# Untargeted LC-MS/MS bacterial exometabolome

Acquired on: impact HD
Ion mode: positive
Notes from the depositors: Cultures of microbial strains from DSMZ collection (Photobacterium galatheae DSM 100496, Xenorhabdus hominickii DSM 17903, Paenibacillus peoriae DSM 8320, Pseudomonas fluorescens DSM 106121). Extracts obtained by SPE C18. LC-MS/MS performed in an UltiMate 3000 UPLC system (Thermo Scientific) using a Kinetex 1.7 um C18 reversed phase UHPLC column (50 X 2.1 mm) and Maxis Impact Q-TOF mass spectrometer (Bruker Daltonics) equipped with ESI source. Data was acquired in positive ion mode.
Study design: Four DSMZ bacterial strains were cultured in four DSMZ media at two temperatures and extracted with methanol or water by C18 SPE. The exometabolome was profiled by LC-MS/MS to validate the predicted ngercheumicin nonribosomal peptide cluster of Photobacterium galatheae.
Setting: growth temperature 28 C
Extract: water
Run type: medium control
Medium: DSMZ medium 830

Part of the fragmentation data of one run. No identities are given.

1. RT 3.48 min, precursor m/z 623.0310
++++, >70%	540.003; 623.031
+++, 30-70%	477.982
++, 10-30%	393.960; 413.969; 415.963; 455.979; 475.987; 558.013
+, <10%	329.942; 331.939; 351.947; 353.942; 457.978; 478.983; 541.005

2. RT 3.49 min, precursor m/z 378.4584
++++, >70%	110.029; 231.100
+++, 30-70%	129.064; 266.141; 268.095
++, 10-30%	83.997; 84.033; 86.050; 102.011; 115.045; 149.025; 183.086; 183.121; 221.111; 226.094; 226.131; 229.094; 232.106; 249.112; 282.114; 292.966; 326.848
+, <10%	70.013; 152.115; 155.062; 235.096; 274.964; 316.946

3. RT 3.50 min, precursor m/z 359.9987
++++, >70%	129.016
+++, 30-70%	163.043; 292.967
++, 10-30%	70.012; 86.047; 104.992; 110.028; 130.018; 200.100
+, <10%	72.030; 83.997; 84.029; 87.053; 101.015; 120.042; 129.064; 138.028; 156.041; 164.048; 168.072; 180.081; 201.103; 214.118; 223.132; 229.133; 231.102; 256.948; 274.953

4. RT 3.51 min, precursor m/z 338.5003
++++, >70%	110.029; 244.144
+++, 30-70%	129.064
++, 10-30%	70.013; 84.033; 120.041; 130.048; 147.078; 217.109; 226.131; 266.142; 313.172
+, <10%	104.010; 111.031; 139.086; 155.059; 167.086; 168.082; 182.081; 184.078; 203.091; 226.105; 240.110; 245.108; 245.147; 248.128; 249.113; 274.135

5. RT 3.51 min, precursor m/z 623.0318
++++, >70%	540.002; 623.032
++, 10-30%	393.961; 413.966; 415.963; 455.979; 475.988; 477.983; 558.014
+, <10%	289.924; 331.937; 351.946; 353.941; 457.976; 478.975; 541.007

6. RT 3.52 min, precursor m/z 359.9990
++++, >70%	129.016; 163.042
+++, 30-70%	292.968
++, 10-30%	101.013; 104.990; 110.028; 129.063; 130.020; 156.043; 164.047; 214.117; 274.955
+, <10%	70.015; 84.031; 86.046; 107.048; 116.943; 120.049; 123.010; 182.089; 196.064; 200.098; 219.103; 244.142; 249.109; 266.140; 296.961; 301.169

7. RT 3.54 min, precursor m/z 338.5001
++++, >70%	110.029
+++, 30-70%	147.077; 244.144
++, 10-30%	70.013; 84.033; 120.040; 129.064; 130.048; 217.108; 226.105; 226.132; 266.141; 313.171
+, <10%	104.010; 111.031; 139.086; 155.059; 168.082; 182.081; 184.079; 203.090; 231.098; 240.106; 245.106; 245.146; 248.128; 249.112; 274.134

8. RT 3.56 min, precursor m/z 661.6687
++++, >70%	341.170
+++, 30-70%	244.107
++, 10-30%	116.031; 120.039; 147.042; 245.106; 269.082; 278.131; 342.172; 367.215; 380.163; 397.157
+, <10%	110.029; 217.105; 226.096; 227.077; 231.078; 251.126; 266.104; 268.150; 323.155; 365.203; 366.663; 377.207; 391.164; 489.259; 498.267; 624.310

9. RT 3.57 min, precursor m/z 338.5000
++++, >70%	110.029
+++, 30-70%	147.078; 244.143
++, 10-30%	70.013; 84.033; 120.040; 129.064; 130.048; 184.079; 217.108; 226.131; 266.142
+, <10%	102.010; 111.032; 139.086; 155.060; 168.081; 182.082; 203.090; 226.105; 231.101; 240.106; 245.108; 245.148; 248.128; 249.113; 274.135; 313.172

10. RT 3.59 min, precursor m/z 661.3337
++++, >70%	341.169
+++, 30-70%	244.107
++, 10-30%	70.014; 120.041; 147.041; 235.094; 245.107; 269.091; 342.172; 344.164; 397.154
+, <10%	116.030; 129.063; 183.120; 195.088; 229.139; 296.134; 324.145; 395.220; 396.232; 419.713; 485.239; 485.740; 488.241; 489.247; 526.264; 623.813; 633.809

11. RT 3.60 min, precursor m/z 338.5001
++++, >70%	110.029
+++, 30-70%	147.078; 244.144
++, 10-30%	70.013; 84.032; 120.041; 129.064; 130.047; 217.108; 266.142
+, <10%	104.009; 111.032; 139.087; 155.058; 168.081; 175.073; 182.082; 184.080; 203.092; 226.105; 226.130; 240.107; 245.107; 245.148; 248.129; 249.111; 274.136; 313.173

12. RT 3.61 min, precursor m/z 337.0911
++++, >70%	110.029
++, 10-30%	70.013; 84.033; 120.041; 129.063; 130.047; 147.077; 244.143
+, <10%	83.012; 83.996; 92.998; 104.009; 111.031; 139.086; 155.058; 168.081; 184.081; 217.107; 226.104; 226.130; 231.100; 240.109; 245.148; 248.129; 249.115; 266.141; 296.144; 313.173

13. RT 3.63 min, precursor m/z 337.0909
++++, >70%	110.029
++, 10-30%	70.014; 84.032; 120.041; 129.064; 130.048; 147.077; 244.144
+, <10%	83.013; 83.996; 111.032; 122.056; 139.086; 155.059; 161.072; 167.085; 168.084; 181.105; 217.108; 226.130; 231.100; 240.109; 245.146; 248.128; 249.110; 266.141; 296.142; 313.173

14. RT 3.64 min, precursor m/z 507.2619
++++, >70%	110.029; 244.143
+++, 30-70%	507.265
++, 10-30%	84.032; 104.010; 115.045; 120.038; 129.065; 130.048; 147.076; 226.131; 231.105; 266.140; 298.140; 377.177; 391.225; 395.190
+, <10%	70.016; 86.048; 101.027; 181.065; 183.126; 235.097; 240.109; 245.147; 248.127; 278.136; 312.137

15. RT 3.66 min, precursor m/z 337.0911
++++, >70%	110.029
++, 10-30%	70.013; 84.033; 120.040; 129.063; 130.048; 147.078; 244.144
+, <10%	83.012; 83.996; 111.031; 123.014; 139.086; 155.058; 168.080; 182.081; 184.079; 217.107; 221.117; 226.106; 226.129; 231.099; 240.106; 248.127; 249.112; 266.142; 313.171; 337.091

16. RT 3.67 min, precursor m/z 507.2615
++++, >70%	110.029; 244.144
+++, 30-70%	129.064
++, 10-30%	83.997; 84.033; 111.031; 147.078; 245.148; 266.141; 312.143; 377.185; 395.194; 488.282; 507.265
+, <10%	86.047; 116.029; 120.043; 136.038; 183.084; 217.107; 227.134; 230.137; 274.130; 298.139; 325.138; 337.090; 371.679; 389.175

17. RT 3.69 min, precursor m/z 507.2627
++++, >70%	244.143
+++, 30-70%	110.029; 129.064
++, 10-30%	70.013; 84.033; 147.079; 217.108; 231.099; 245.105; 245.143; 266.144; 337.090; 395.196; 507.261
+, <10%	102.014; 115.047; 118.045; 120.040; 130.050; 226.132; 227.100; 240.108; 248.133; 351.165; 371.689; 372.181; 377.183; 378.186

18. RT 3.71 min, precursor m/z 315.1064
++++, >70%	149.025
+++, 30-70%	104.990
++, 10-30%	98.933; 150.029
+, <10%	70.011; 101.907; 105.998; 110.029; 116.945; 134.960; 156.044; 165.043; 176.089; 194.973; 212.986; 231.100; 252.952; 270.961

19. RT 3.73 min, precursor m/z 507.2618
++++, >70%	110.030; 244.144
++, 10-30%	70.012; 84.031; 115.044; 129.065; 147.076; 217.103; 226.099; 226.129; 245.149; 248.129; 266.140; 312.133; 337.089; 377.188; 395.196; 507.260
+, <10%	86.050; 141.028; 209.089; 231.100; 240.122; 324.155; 371.683; 420.209; 451.240; 488.277

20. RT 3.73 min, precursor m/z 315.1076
++++, >70%	149.025
+++, 30-70%	104.990
++, 10-30%	98.930
+, <10%	70.010; 105.995; 110.029; 129.066; 150.028; 176.958; 194.971; 292.966

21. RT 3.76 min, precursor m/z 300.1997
++++, >70%	128.032
+++, 30-70%	142.051
++, 10-30%	100.031; 188.063
+, <10%	70.014; 82.017; 84.033; 98.930; 101.034; 101.904; 110.027; 116.945; 129.035; 134.959; 143.057; 197.945; 254.190; 300.201

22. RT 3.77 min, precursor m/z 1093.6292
++++, >70%	344.169
+++, 30-70%	926.504
++, 10-30%	227.079; 345.173; 583.324; 584.326; 927.513
+, <10%	228.078; 229.093; 454.228; 455.260; 472.228; 473.234; 555.324; 585.322; 764.440; 811.405; 865.490; 928.511; 1025.590; 1032.627; 1034.604; 1044.592; 1061.605

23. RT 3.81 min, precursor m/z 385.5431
++++, >70%	110.029
++, 10-30%	70.013; 83.997; 101.026; 130.012; 147.041; 231.100; 235.097; 244.106; 308.666; 330.182; 363.164
+, <10%	116.029; 120.039; 129.065; 138.031; 183.118; 215.112; 217.094; 220.950; 227.076; 249.081; 259.116; 266.110; 314.154; 315.140; 345.156; 379.109

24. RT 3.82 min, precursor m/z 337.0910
++++, >70%	110.029
++, 10-30%	70.013; 84.033; 120.041; 129.064; 130.047; 147.077; 244.144
+, <10%	83.012; 92.998; 98.929; 104.009; 111.033; 139.086; 155.058; 167.088; 168.083; 184.078; 195.048; 217.108; 226.104; 226.131; 240.111; 248.129; 249.113; 266.143; 313.171; 337.091

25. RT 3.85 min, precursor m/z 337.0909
++++, >70%	110.029
++, 10-30%	70.013; 84.032; 120.040; 129.064; 130.048; 147.078; 244.144
+, <10%	83.012; 83.997; 104.008; 111.032; 139.085; 155.057; 167.086; 184.081; 217.110; 226.105; 226.132; 231.101; 240.108; 245.148; 248.129; 249.115; 266.141; 296.146; 313.172; 337.091

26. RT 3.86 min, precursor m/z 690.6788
++++, >70%	428.208
++, 10-30%	195.086; 212.116; 229.129; 269.090; 323.157; 331.152; 380.162; 395.218; 397.161; 429.211; 526.268; 673.351; 673.858; 674.336; 682.352; 683.372
+, <10%	70.013; 86.048; 216.071; 226.093; 235.099; 245.103; 296.142; 314.124; 461.285; 485.229; 533.769

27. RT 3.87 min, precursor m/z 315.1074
++++, >70%	149.025
++, 10-30%	104.990; 116.945
+, <10%	70.013; 85.036; 97.018; 98.930; 110.029; 129.062; 134.957; 150.027; 152.971; 156.043; 194.972; 197.947; 212.983; 254.138; 292.966

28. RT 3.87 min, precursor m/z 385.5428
++++, >70%	110.029
++, 10-30%	70.014; 86.048; 111.032; 129.062; 183.118; 231.096; 259.115; 266.102
+, <10%	83.998; 84.032; 101.029; 112.046; 130.013; 155.085; 164.153; 217.096; 222.940; 226.094; 232.102; 235.097; 244.105; 244.141; 249.072; 330.184; 351.128; 373.728; 379.113

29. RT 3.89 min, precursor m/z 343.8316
++++, >70%	110.028
+++, 30-70%	70.013; 244.143
++, 10-30%	84.032; 103.011; 104.990; 129.061; 130.046; 147.078; 163.042; 217.105; 223.132; 240.112; 288.135; 341.168
+, <10%	86.049; 120.037; 156.044; 167.060; 178.102; 219.115; 226.132; 229.134; 251.132; 266.140; 274.136; 277.076; 323.152

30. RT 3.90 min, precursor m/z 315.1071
++++, >70%	149.025
+++, 30-70%	104.990
++, 10-30%	98.931; 110.028
+, <10%	70.013; 105.997; 116.945; 150.028; 176.956; 194.971; 212.987; 274.954; 292.967
